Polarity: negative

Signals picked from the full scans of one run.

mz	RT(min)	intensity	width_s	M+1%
514.168	3.79	2.0e1	4	-
170.834	3.79	1.7e1	18	-
582.971	3.79	1.0e1	3	-
895.083	3.80	1.4e1	6	-
504.040	3.81	1.3e1	4	-
439.041	3.82	4.8e1	3	-
1208.271	3.83	6.2e1	4	-
511.973	3.83	5.3e1	5	-
823.153	3.83	4.6e1	5	-
277.072	3.83	2.7e1	3	-
979.105	3.83	1.9e1	3	-
191.032	3.84	6.6e1	4	-
793.202	3.84	6.0e1	3	-
881.153	3.84	5.7e1	3	-
447.055	3.84	5.5e1	8	-
518.984	3.84	4.4e1	5	-
796.209	3.84	3.8e1	3	-
855.173	3.84	3.7e1	2	-
883.146	3.84	3.6e1	2	-
970.081	3.84	3.2e1	4	-
401.099	3.84	3.1e1	3	-
455.096	3.84	2.6e1	4	-
836.151	3.84	2.6e1	3	-
537.001	3.84	2.3e1	6	57
149.024	3.84	2.2e1	3	-
193.053	3.84	1.8e1	4	-
113.023	3.84	1.7e1	4	-
417.100	3.84	1.7e1	3	-
115.921	3.84	1.1e1	11	-
116.928	3.85	5.8e1	6	-
367.104	3.85	5.6e1	4	-
528.034	3.85	5.4e1	5	-
600.091	3.85	3.5e1	5	-
372.048	3.85	3.1e1	10	-
894.116	3.85	1.6e1	4	-
990.194	3.85	1.1e1	5	-
137.010	3.86	4.5e1	15	-
541.043	3.86	2.5e1	5	-
158.939	3.86	1.2e1	4	-
629.972	3.86	3.4e1	4	-
